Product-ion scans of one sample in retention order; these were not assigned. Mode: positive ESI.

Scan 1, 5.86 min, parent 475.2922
[147.0882]=4
[229.1359]=6
[251.0307]=100
[252.0327]=14
[307.0961]=97
[308.1012]=23
[325.1194]=3
[363.1625]=54
[364.1674]=11
[419.2289]=8

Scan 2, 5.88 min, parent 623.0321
[125.9626]=3
[269.9216]=5
[274.9184]=4
[287.9339]=4
[289.9298]=7
[290.9139]=4
[291.9247]=3
[329.9465]=5
[331.9439]=13
[333.9389]=4
[349.9539]=3
[351.9497]=9
[352.9353]=4
[353.9451]=5
[373.9562]=5
[393.9632]=23
[395.9580]=4
[413.9702]=15
[415.9654]=16
[455.9818]=18
[457.9778]=6
[475.9893]=23
[477.9854]=40
[478.9854]=4
[540.0035]=100
[541.0065]=9
[558.0145]=33
[623.0314]=75

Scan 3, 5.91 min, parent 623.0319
[125.9632]=4
[247.9171]=4
[269.9231]=5
[287.9315]=5
[289.9301]=9
[290.9137]=4
[291.9247]=6
[331.9436]=13
[333.9372]=4
[351.9506]=9
[353.9467]=5
[371.9586]=4
[373.9601]=4
[393.9632]=24
[395.9585]=5
[413.9710]=15
[415.9641]=17
[455.9820]=22
[457.9796]=8
[475.9891]=26
[477.9855]=39
[540.0040]=100
[541.0065]=9
[558.0149]=35
[623.0323]=83

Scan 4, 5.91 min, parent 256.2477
[88.0391]=11
[102.0586]=15
[130.0930]=4
[144.1094]=5
[148.9847]=5
[256.2475]=100

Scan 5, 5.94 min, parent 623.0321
[269.9222]=4
[287.9340]=5
[289.9297]=8
[290.9151]=4
[291.9276]=4
[311.9368]=4
[329.9460]=5
[331.9432]=12
[333.9398]=5
[351.9503]=8
[353.9444]=6
[373.9566]=4
[393.9639]=23
[395.9595]=6
[413.9697]=14
[415.9649]=16
[455.9828]=19
[457.9774]=6
[475.9898]=23
[477.9855]=41
[478.9788]=4
[540.0034]=100
[541.0058]=9
[558.0153]=38
[623.0317]=87

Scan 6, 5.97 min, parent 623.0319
[125.9620]=4
[269.9217]=4
[287.9330]=5
[289.9299]=8
[290.9153]=4
[311.9366]=4
[331.9426]=14
[333.9392]=5
[351.9481]=9
[353.9475]=4
[373.9556]=4
[393.9627]=22
[395.9587]=4
[413.9703]=13
[415.9668]=13
[455.9822]=21
[457.9799]=6
[475.9897]=23
[477.9848]=35
[478.9860]=5
[540.0034]=100
[541.0060]=8
[558.0149]=31
[559.0161]=4
[623.0317]=93

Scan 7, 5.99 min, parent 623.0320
[269.9228]=4
[289.9291]=6
[290.9133]=5
[291.9263]=4
[309.9412]=4
[311.9360]=4
[331.9429]=14
[333.9374]=4
[351.9501]=8
[352.9354]=4
[353.9456]=6
[373.9546]=5
[391.9677]=4
[393.9619]=23
[395.9605]=4
[413.9683]=14
[415.9662]=15
[455.9827]=22
[457.9782]=7
[475.9901]=24
[477.9852]=41
[478.9786]=4
[540.0035]=100
[541.0056]=10
[558.0151]=33
[623.0331]=85

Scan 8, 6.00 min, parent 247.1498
[70.0272]=7
[98.0285]=9
[120.0509]=30
[124.0571]=100
[130.9717]=5
[148.0605]=32
[153.0412]=6
[154.0481]=18

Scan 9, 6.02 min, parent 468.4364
[102.0581]=19
[123.0872]=5
[137.0674]=4
[311.2817]=81
[312.2858]=20
[313.2897]=5
[328.3106]=13
[368.3435]=100
[369.3458]=39
[413.3715]=4
[468.4354]=53

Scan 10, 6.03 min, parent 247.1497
[83.0228]=5
[98.0272]=5
[103.0213]=5
[120.0494]=12
[121.0532]=6
[124.0572]=100
[125.0603]=9
[148.0600]=22
[154.0478]=40
[155.0514]=5
[165.0897]=7

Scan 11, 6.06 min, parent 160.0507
[91.0196]=6
[103.0217]=5
[115.0228]=13
[116.0259]=7
[117.0270]=15
[118.0309]=5
[130.0360]=100
[131.0428]=12
[132.0544]=23
[143.0467]=20
[158.1719]=6
[160.0489]=38

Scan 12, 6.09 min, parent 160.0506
[103.0228]=5
[115.0225]=17
[117.0246]=12
[120.0262]=7
[130.0363]=100
[131.0441]=8
[132.0528]=17
[142.0351]=6
[143.0458]=26
[160.0498]=31

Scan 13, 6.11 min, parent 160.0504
[115.0222]=18
[117.0247]=6
[130.0366]=100
[131.0420]=10
[132.0504]=22
[143.0468]=47
[144.0497]=6
[160.0498]=41

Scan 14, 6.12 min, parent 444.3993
[311.2833]=100
[312.2845]=16
[325.2997]=3
[444.3987]=10

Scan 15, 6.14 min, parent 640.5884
[198.9533]=5
[255.2171]=39
[256.2215]=9
[283.2491]=100
[284.2514]=27
[309.2661]=5
[311.2832]=37
[312.2863]=14
[640.5877]=18

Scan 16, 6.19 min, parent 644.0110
[255.2166]=25
[256.2178]=4
[283.2491]=100
[284.2524]=24
[285.2553]=9
[311.2823]=28
[312.2886]=8
[640.5858]=16
[641.4085]=7
[641.5956]=17
[644.0120]=8

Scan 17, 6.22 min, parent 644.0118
[255.2159]=35
[256.2211]=10
[283.2488]=100
[284.2537]=24
[311.2827]=39
[312.2848]=9
[640.5845]=13
[641.4037]=10
[641.5892]=17
[642.4139]=6
[644.0035]=5

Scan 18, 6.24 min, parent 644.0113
[255.2159]=33
[256.2163]=4
[283.2501]=100
[284.2543]=32
[311.2839]=22
[312.2891]=4
[640.5901]=10
[641.4036]=9
[641.5933]=9
[642.4067]=6
[644.0109]=5

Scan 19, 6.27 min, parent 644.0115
[255.2164]=36
[256.2195]=10
[283.2491]=100
[284.2527]=23
[311.2818]=28
[312.2870]=9
[640.5866]=15
[641.4122]=13
[641.5909]=10
[642.4029]=5
[644.0047]=4

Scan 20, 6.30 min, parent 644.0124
[255.2148]=36
[256.2200]=8
[283.2494]=100
[284.2514]=25
[311.2832]=26
[312.2933]=7
[640.5945]=18
[641.4109]=10
[641.5901]=9
[642.4081]=3
[644.0119]=3

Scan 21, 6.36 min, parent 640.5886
[255.2162]=30
[283.2487]=100
[284.2530]=23
[311.2809]=27
[312.2851]=5
[640.5850]=19

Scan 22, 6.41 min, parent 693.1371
[95.0506]=5
[97.0666]=6
[109.0709]=7
[111.0848]=4
[123.0852]=11
[137.1038]=6
[149.1058]=3
[194.9820]=10
[225.2095]=3
[251.2196]=5
[299.2481]=5
[309.2678]=9
[311.2825]=31
[312.2862]=6
[325.2605]=6
[521.4508]=6
[522.4554]=3
[523.4694]=43
[524.4722]=13
[549.4869]=100
[550.4907]=51
[551.4893]=9
[675.1221]=25
[676.1250]=16
[677.1250]=11
[678.1161]=8
[691.2988]=3
[693.1357]=49

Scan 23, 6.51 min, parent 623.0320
[125.9619]=5
[269.9227]=4
[287.9334]=4
[289.9294]=7
[290.9136]=4
[291.9254]=4
[311.9336]=3
[329.9467]=4
[331.9431]=12
[351.9515]=10
[352.9362]=4
[353.9464]=5
[373.9554]=4
[391.9682]=4
[393.9633]=22
[395.9588]=5
[411.9744]=4
[413.9690]=13
[415.9661]=14
[455.9817]=19
[457.9790]=7
[475.9903]=24
[477.9856]=40
[540.0033]=100
[541.0068]=8
[558.0153]=32
[623.0314]=80

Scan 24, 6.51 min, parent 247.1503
[98.0272]=7
[103.0206]=4
[107.0284]=5
[120.0500]=23
[124.0570]=100
[125.0610]=7
[148.0598]=30
[154.0478]=10
[165.0881]=6
[172.0874]=4

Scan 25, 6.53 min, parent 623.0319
[245.9210]=4
[269.9226]=5
[287.9344]=5
[289.9290]=6
[290.9126]=4
[291.9264]=4
[331.9430]=12
[333.9381]=4
[351.9497]=8
[353.9463]=6
[373.9529]=5
[391.9710]=4
[393.9627]=24
[395.9605]=5
[413.9698]=14
[415.9655]=14
[455.9833]=21
[457.9769]=7
[475.9890]=24
[477.9848]=38
[478.9843]=4
[540.0037]=100
[541.0075]=9
[558.0151]=34
[623.0306]=91

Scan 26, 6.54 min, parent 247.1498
[65.9944]=3
[83.0231]=6
[98.0250]=5
[107.0281]=9
[120.0512]=19
[124.0571]=100
[125.0591]=6
[148.0600]=22
[154.0467]=15
[165.0916]=7

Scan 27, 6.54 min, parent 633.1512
[223.0467]=2
[224.0478]=2
[225.0358]=3
[281.0400]=1
[283.2509]=4
[284.9955]=2
[285.9949]=3
[286.9927]=1
[299.0561]=2
[300.0522]=2
[301.0440]=5
[302.0523]=3
[343.0118]=2
[355.0602]=5
[356.0580]=4
[357.0569]=10
[358.0545]=1
[361.0167]=2
[362.0154]=1
[373.0894]=1
[633.1497]=100

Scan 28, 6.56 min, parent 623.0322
[125.9618]=5
[269.9228]=7
[287.9333]=6
[289.9298]=10
[290.9133]=5
[291.9261]=6
[299.0489]=4
[311.9367]=4
[331.9432]=15
[333.9382]=5
[349.9557]=4
[351.9520]=9
[353.9467]=6
[355.0595]=5
[373.9554]=6
[393.9631]=26
[395.9594]=6
[413.9694]=17
[415.9673]=14
[455.9819]=24
[457.9802]=6
[475.9898]=28
[477.9857]=46
[478.9823]=5
[540.0043]=100
[541.0054]=9
[558.0161]=33
[623.0316]=82

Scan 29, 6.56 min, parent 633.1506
[73.0071]=1
[91.0208]=1
[223.0445]=4
[224.0482]=2
[225.0359]=4
[226.0247]=1
[226.0461]=1
[227.0217]=2
[266.9834]=1
[284.9955]=3
[286.9917]=5
[299.0481]=5
[300.0488]=3
[301.0493]=3
[302.0471]=2
[355.0612]=5
[356.0587]=4
[357.0569]=10
[358.0621]=2
[359.0252]=1
[360.0196]=1
[361.0141]=1
[362.0112]=1
[371.0908]=1
[372.0911]=1
[373.0903]=2
[431.0794]=1
[633.1502]=100

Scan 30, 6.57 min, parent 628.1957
[73.0090]=12
[167.0303]=12
[207.0111]=6
[223.0456]=69
[224.0455]=16
[225.0250]=31
[226.0284]=7
[266.9836]=13
[281.0379]=14
[283.2530]=7
[284.9958]=54
[285.9984]=21
[286.9943]=11
[297.0703]=6
[299.0484]=61
[300.0502]=16
[301.0508]=10
[303.0081]=9
[341.0050]=11
[355.0605]=100
[356.0598]=38
[357.0580]=27
[359.0197]=28
[360.0178]=14
[371.0902]=14
[372.0943]=7
[429.0815]=6
[625.0360]=10

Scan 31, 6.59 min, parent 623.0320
[125.9625]=5
[269.9214]=5
[274.9171]=5
[287.9318]=5
[289.9305]=7
[290.9139]=4
[291.9250]=4
[311.9355]=4
[329.9474]=4
[331.9433]=14
[333.9397]=4
[351.9499]=10
[353.9445]=6
[373.9561]=6
[393.9634]=25
[413.9694]=14
[415.9652]=15
[455.9820]=23
[457.9778]=8
[475.9879]=25
[477.9851]=44
[478.9850]=4
[540.0032]=100
[541.0046]=8
[558.0139]=34
[559.0157]=4
[623.0320]=82

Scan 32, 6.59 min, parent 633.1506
[223.0453]=5
[224.0464]=4
[225.0320]=3
[226.0266]=1
[266.9790]=1
[267.9821]=1
[268.9820]=2
[281.0396]=2
[283.0382]=2
[283.2524]=1
[284.9954]=4
[285.9984]=1
[286.9919]=5
[299.0513]=4
[300.0483]=2
[301.0449]=3
[309.2690]=1
[311.2848]=1
[341.0051]=2
[355.0589]=7
[356.0612]=4
[357.0583]=8
[358.0628]=2
[359.0194]=2
[360.0212]=2
[361.0159]=3
[373.0914]=2
[633.1497]=100

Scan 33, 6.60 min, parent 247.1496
[70.0277]=4
[83.0249]=7
[103.0216]=6
[107.0267]=5
[120.0497]=15
[124.0569]=100
[125.0616]=3
[148.0594]=20
[154.0482]=15
[165.0881]=7
[166.0928]=3
[217.1117]=3

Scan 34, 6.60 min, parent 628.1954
[73.0091]=15
[167.0308]=8
[207.0106]=5
[223.0447]=58
[224.0459]=11
[225.0259]=26
[227.0203]=5
[266.9823]=13
[281.0376]=13
[283.2515]=10
[284.9955]=57
[285.9937]=14
[286.9928]=10
[297.0663]=7
[299.0485]=43
[300.0493]=16
[301.0464]=10
[341.0077]=8
[355.0601]=100
[356.0604]=41
[357.0586]=27
[359.0199]=26
[360.0208]=11
[361.0165]=9
[371.0925]=16
[373.0793]=6
[429.0830]=8
[625.0369]=7

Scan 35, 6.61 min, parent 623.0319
[125.9619]=4
[269.9217]=5
[287.9333]=6
[289.9301]=8
[290.9149]=5
[291.9278]=5
[311.9376]=4
[329.9467]=4
[331.9432]=15
[333.9382]=5
[351.9503]=8
[352.9359]=4
[353.9451]=7
[373.9558]=5
[393.9635]=24
[395.9611]=4
[413.9699]=16
[415.9666]=16
[455.9839]=22
[457.9783]=6
[475.9893]=24
[477.9848]=39
[478.9818]=4
[540.0037]=100
[541.0068]=10
[558.0142]=33
[623.0319]=84

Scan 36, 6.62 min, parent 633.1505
[91.0216]=2
[223.0436]=3
[224.0445]=3
[225.0418]=5
[226.0268]=2
[226.9283]=2
[227.0253]=3
[263.1141]=2
[266.9847]=2
[268.9800]=2
[283.0335]=3
[283.2498]=2
[284.9950]=5
[285.9959]=3
[286.9951]=5
[299.0511]=4
[300.0507]=2
[301.0488]=4
[355.0617]=7
[356.0573]=3
[357.0591]=13
[358.0553]=4
[359.0145]=2
[360.0180]=3
[361.0193]=3
[631.3806]=2
[633.1489]=100

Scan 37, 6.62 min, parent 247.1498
[98.0268]=3
[107.0290]=5
[120.0503]=16
[124.0570]=100
[125.0611]=6
[148.0598]=24
[154.0469]=17
[165.0899]=6

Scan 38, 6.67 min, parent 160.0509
[89.0045]=5
[115.0229]=14
[117.0254]=14
[130.0361]=100
[131.0458]=9
[132.0514]=24
[141.0298]=4
[142.0364]=7
[143.0456]=43
[144.0473]=5
[160.0494]=37

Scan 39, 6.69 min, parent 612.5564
[227.1824]=5
[255.2166]=76
[256.2213]=12
[283.2494]=100
[284.2520]=24
[284.9991]=5
[311.2813]=6
[312.2874]=6
[355.0574]=6
[439.3697]=4
[610.5847]=4
[612.5624]=10

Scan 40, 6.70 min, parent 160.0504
[103.0200]=4
[115.0241]=20
[116.0272]=4
[117.0263]=17
[118.0371]=3
[130.0356]=100
[131.0401]=4
[132.0522]=19
[142.0367]=6
[143.0463]=29
[160.0503]=32

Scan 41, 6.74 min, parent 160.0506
[105.0325]=6
[115.0236]=15
[117.0268]=29
[130.0367]=100
[131.0448]=5
[132.0529]=22
[142.0380]=9
[143.0454]=15
[160.0506]=37

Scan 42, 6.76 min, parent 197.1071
[70.0265]=38
[72.0432]=18
[98.0255]=50
[100.0449]=5
[124.0822]=43
[136.0833]=5
[141.1107]=15
[153.0391]=6
[154.0472]=100
[155.0492]=11
[169.1092]=24
[197.1058]=20

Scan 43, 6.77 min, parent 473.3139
[173.0119]=5
[249.0515]=48
[250.0517]=6
[305.1180]=76
[306.1230]=15
[361.1841]=100
[362.1857]=28
[417.2514]=13
[470.1881]=3
[470.3108]=5
[471.3267]=5
[473.3137]=4

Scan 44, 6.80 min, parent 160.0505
[77.0023]=3
[115.0243]=7
[116.0263]=7
[117.0269]=25
[130.0365]=100
[131.0407]=9
[132.0517]=27
[142.0396]=6
[143.0460]=24
[158.0345]=6
[160.0504]=36

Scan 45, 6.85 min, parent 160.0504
[91.0217]=4
[115.0228]=19
[116.0276]=4
[117.0280]=15
[118.0286]=4
[130.0358]=100
[131.0430]=13
[132.0511]=25
[133.0540]=4
[142.0360]=4
[143.0464]=23
[158.0348]=8
[160.0498]=29

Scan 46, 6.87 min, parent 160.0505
[103.0206]=5
[115.0247]=16
[117.0260]=29
[130.0367]=100
[131.0391]=16
[132.0531]=37
[142.0376]=8
[143.0457]=26
[160.0488]=42

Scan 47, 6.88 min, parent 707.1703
[81.0330]=2
[184.0522]=3
[194.9806]=7
[223.0462]=4
[225.0298]=3
[284.9965]=4
[286.9946]=2
[299.0515]=5
[301.0464]=4
[355.0590]=5
[356.0597]=7
[357.0566]=10
[358.0565]=2
[359.0184]=5
[360.0201]=3
[361.0146]=5
[371.0893]=4
[373.0881]=3
[429.0785]=2
[431.0803]=4
[523.4694]=3
[524.4677]=2
[537.4808]=5
[563.5043]=7
[564.5010]=5
[565.5146]=2
[704.4614]=2
[707.1701]=100

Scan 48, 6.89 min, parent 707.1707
[184.0482]=2
[194.9806]=5
[223.0434]=3
[224.0485]=2
[225.0413]=3
[284.9952]=3
[285.9953]=2
[286.9920]=3
[299.0512]=4
[300.0505]=4
[301.0480]=6
[302.0495]=2
[343.0084]=2
[355.0579]=7
[356.0608]=6
[357.0567]=10
[358.0597]=3
[359.0187]=3
[360.0178]=3
[361.0173]=4
[372.0916]=2
[373.0906]=3
[431.0836]=3
[523.4655]=2
[537.4867]=4
[563.4987]=5
[564.5044]=2
[707.1705]=100

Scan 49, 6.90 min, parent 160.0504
[115.0236]=12
[117.0269]=7
[130.0363]=100
[131.0411]=8
[132.0512]=22
[142.0367]=6
[143.0447]=36
[158.0356]=4
[160.0511]=33

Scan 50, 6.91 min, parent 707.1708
[184.0493]=3
[194.9811]=3
[223.0454]=7
[224.0443]=4
[225.0251]=4
[281.0382]=3
[284.9936]=4
[285.9956]=3
[286.9956]=2
[299.0493]=6
[300.0491]=4
[301.0480]=4
[341.0069]=2
[343.0059]=2
[355.0603]=8
[356.0621]=8
[357.0572]=12
[358.0610]=3
[359.0182]=5
[360.0157]=4
[361.0169]=6
[373.0910]=3
[429.0799]=2
[431.0854]=4
[537.4830]=5
[563.5015]=4
[564.5085]=2
[707.1696]=100

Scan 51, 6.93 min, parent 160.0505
[91.0218]=3
[115.0232]=20
[117.0261]=22
[130.0364]=100
[131.0399]=4
[132.0511]=26
[143.0465]=26
[160.0511]=28

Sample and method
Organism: Staphylococcus sp.
Acquired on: impact HD
Extract: SPE HLB, 100% MeOH elution
Setting: human skin isolate
Medium: TSB
Material: culture extract of skin isolate
Study: Human Skin Microbiome Isolates
